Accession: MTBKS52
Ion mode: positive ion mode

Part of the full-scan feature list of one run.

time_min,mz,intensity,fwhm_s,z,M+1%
15.19,111.280,1.5e1,13,-,-
15.19,493.463,1.4e1,4,-,-
15.20,182.967,6.5e1,26,-,-
15.20,552.565,4.8e1,4,-,-
15.20,604.578,4.1e1,6,1,52
15.20,114.016,2.8e1,4,-,-
15.20,486.303,2.6e1,7,-,-
15.20,572.515,2.4e1,9,-,-
15.20,600.569,2.2e1,8,-,-
15.20,607.601,1.9e1,5,-,-
15.20,369.314,1.9e1,4,-,-
15.20,182.970,6.0e1,5,-,-
15.20,616.583,2.4e1,6,-,-
15.20,617.598,1.9e1,5,-,-
15.20,103.961,1.8e1,7,-,-
15.20,286.919,1.7e1,8,-,-
15.21,564.553,5.2e1,5,-,-
15.21,969.594,4.1e1,11,-,-
15.21,447.266,3.6e1,5,-,-
15.21,604.591,3.4e1,14,-,-
15.21,593.588,2.6e1,8,-,-
15.21,156.993,2.3e1,3,-,-
15.21,563.540,2.1e1,5,-,-
15.21,656.632,1.9e1,5,-,-
15.21,527.538,1.6e1,4,-,-
15.21,241.895,1.5e1,4,-,-
15.22,532.508,2.5e1,4,-,-
15.22,541.549,1.4e1,5,-,-
15.23,100.014,6.7e1,43,-,-
15.23,522.519,4.6e1,7,-,-
15.23,496.492,4.3e1,8,-,-
15.23,506.484,2.9e1,7,-,-
15.23,558.520,2.8e1,3,-,-
15.23,574.532,2.6e1,4,-,-
15.23,101.970,1.7e1,4,-,-
15.23,102.509,1.5e1,13,-,-
15.24,165.993,4.4e1,9,-,-
15.24,566.569,4.3e1,13,-,-
15.24,546.521,2.8e1,5,-,-
15.24,256.916,2.3e1,6,-,-
15.24,676.682,2.3e1,5,-,-
15.24,239.244,2.0e1,5,-,-
15.24,649.647,1.7e1,5,-,-
15.25,485.301,7.6e1,7,-,-
15.25,165.996,5.2e1,27,-,-
15.25,620.623,4.2e1,18,-,-
15.25,538.541,4.2e1,7,-,-
15.25,482.480,3.6e1,12,-,-
15.25,484.495,3.1e1,6,-,-
15.25,684.165,2.3e1,6,-,-
15.25,686.637,2.0e1,3,-,-
15.25,518.489,1.5e1,5,-,-
15.26,115.968,8.1e1,33,-,-
15.26,536.530,5.2e1,16,-,-
15.26,590.575,4.7e1,19,-,-
15.26,576.562,3.7e1,10,-,-
15.26,512.529,3.2e1,6,-,-
15.26,565.565,2.7e1,15,-,-
15.26,630.602,2.4e1,4,-,-
15.26,497.508,2.1e1,7,-,-
15.26,666.686,2.0e1,4,-,-
15.26,550.550,5.0e1,4,-,-
15.26,540.558,3.8e1,17,-,-
15.26,530.365,3.0e1,3,-,-
15.26,529.265,2.4e1,5,-,-
15.26,114.020,2.3e1,5,-,-
15.26,688.690,2.0e1,6,-,-
15.27,560.525,3.7e1,9,-,-
15.27,583.601,2.4e1,13,-,-
15.27,545.214,2.0e1,6,-,-
15.28,534.503,4.9e1,9,-,-
15.28,572.528,2.8e1,3,-,-
15.28,609.619,2.5e1,5,-,-
15.29,142.995,4.4e1,9,-,-
15.29,618.618,3.5e1,4,-,-
15.29,662.665,3.4e1,12,-,-
15.29,667.686,1.8e1,6,-,-
15.30,449.281,5.0e1,12,-,-
15.30,447.259,3.3e1,4,-,-
15.30,686.656,2.8e1,4,-,-
15.30,468.460,2.1e1,4,-,-
15.30,521.506,1.9e1,8,-,-
15.30,547.523,1.5e1,5,-,-
15.31,338.345,3.0e1,13,-,-
15.31,581.597,2.6e1,3,-,-
15.31,589.572,2.4e1,7,-,-
15.31,480.449,2.4e1,4,-,-
15.31,117.961,2.2e1,5,-,-
15.31,692.716,2.0e1,3,-,-
15.31,182.194,1.7e1,6,-,-
15.32,578.583,5.4e1,7,-,-
15.32,550.542,5.4e1,25,-,-
15.32,510.503,4.6e1,4,-,-
15.32,657.275,3.1e1,3,-,-
15.32,583.231,2.3e1,4,-,-
15.32,584.511,2.2e1,5,-,-
15.32,499.514,1.4e1,4,-,-
15.33,596.288,5.8e1,4,-,-
15.33,543.210,5.7e1,10,-,-
15.33,592.585,5.5e1,13,-,-
15.33,101.510,5.2e1,23,-,-
15.33,594.604,4.8e1,5,-,-
15.33,101.012,4.2e1,28,-,-
15.33,624.639,3.3e1,4,-,-
15.33,607.598,2.8e1,6,-,-
15.33,504.453,1.9e1,8,-,-
15.33,241.895,1.9e1,9,-,-
15.33,513.529,1.8e1,10,-,-
15.34,270.285,5.2e1,4,-,-
15.34,602.579,4.1e1,6,1,60
15.34,636.656,3.6e1,7,-,-
15.34,589.241,3.3e1,4,-,-
15.34,514.527,1.5e1,5,-,-
15.35,245.886,5.0e1,8,-,-
15.35,580.598,4.9e1,5,-,-
15.35,548.530,4.4e1,13,-,-
15.35,551.542,3.1e1,6,-,-
15.35,523.509,2.6e1,6,-,-
15.35,555.574,2.1e1,6,-,-
15.36,145.958,5.1e1,12,-,-
15.36,566.579,5.1e1,10,-,-
15.36,588.564,3.3e1,3,-,-
15.36,441.327,3.1e1,3,-,-
15.36,678.695,2.9e1,5,-,-
15.36,100.959,2.3e1,11,-,-
15.36,702.702,1.9e1,5,-,-
15.36,102.130,1.5e1,10,-,-
15.37,622.627,4.9e1,5,-,-
15.37,552.558,4.9e1,4,-,-
15.37,600.546,3.1e1,4,-,-
15.37,609.611,2.9e1,7,-,-
15.37,505.252,2.3e1,3,-,-
15.37,647.631,2.4e1,13,-,-
15.37,670.649,2.2e1,6,-,-
15.37,645.623,2.2e1,10,-,-
15.38,574.543,5.0e1,8,1,50
15.38,223.992,4.5e1,14,-,-
15.38,579.574,2.9e1,5,-,-
15.38,539.553,2.6e1,6,-,-
15.38,704.704,2.3e1,6,-,-
15.38,625.659,1.5e1,3,-,-
15.38,509.504,1.5e1,2,-,-
15.39,532.501,3.5e1,6,-,-
15.39,577.567,2.8e1,11,-,-
15.39,514.537,2.4e1,4,-,-
15.40,648.653,4.7e1,6,-,-
15.40,619.603,3.6e1,11,-,-
15.40,646.636,3.3e1,12,-,-
15.40,117.966,2.5e1,8,-,-
15.41,595.607,3.3e1,7,-,-
15.41,650.662,3.3e1,4,-,-
15.41,563.542,3.2e1,2,-,-
15.41,651.670,2.6e1,8,-,-
15.41,665.673,2.5e1,3,-,-
15.41,700.688,1.8e1,7,-,-
15.42,522.513,5.3e1,21,-,-
15.42,604.595,5.1e1,5,-,-
15.42,616.584,5.1e1,5,-,-
15.42,537.522,3.1e1,7,-,-
15.42,507.473,2.1e1,3,-,-
15.42,136.024,1.6e1,5,-,-
15.42,641.152,1.6e1,5,-,-
15.43,548.533,5.5e1,3,-,-
15.43,335.312,4.6e1,3,-,-
15.43,546.510,3.3e1,6,-,-
15.43,138.981,3.3e1,23,-,-
15.43,506.480,2.9e1,6,-,-
15.43,447.254,2.0e1,3,-,-
15.43,679.693,1.8e1,4,-,-
15.43,182.194,1.7e1,4,-,-
15.43,598.632,1.5e1,4,-,-
15.44,534.515,4.4e1,12,-,-
15.44,593.591,2.9e1,5,-,-
15.44,591.578,2.8e1,4,-,-
15.44,604.419,1.8e1,3,-,-
15.45,576.561,5.6e1,8,-,-
15.45,186.986,5.2e1,10,-,-
15.45,646.631,4.1e1,5,-,-
15.45,586.534,2.9e1,5,-,-
15.45,605.592,2.7e1,11,-,-
15.45,589.575,2.6e1,4,-,-
15.45,656.621,2.5e1,13,-,-
15.45,492.473,2.3e1,4,-,-
15.45,530.353,2.0e1,4,-,-
15.46,245.887,4.3e1,6,-,-
15.46,588.557,4.2e1,4,-,-
15.46,520.492,3.3e1,7,-,-
15.46,286.922,1.8e1,4,-,-
15.46,101.969,1.6e1,10,-,-
15.47,144.985,5.9e1,18,-,-
15.47,526.535,4.5e1,3,-,-
15.47,728.706,1.7e1,7,-,-
15.48,650.659,4.1e1,5,-,-
15.48,658.629,3.3e1,6,-,-
15.48,494.475,2.7e1,5,-,-
15.48,518.477,2.3e1,7,-,-
15.48,541.564,2.1e1,3,-,-
15.48,541.210,5.5e1,3,-,-
15.48,496.492,4.2e1,7,-,-
15.48,512.520,3.6e1,10,-,-
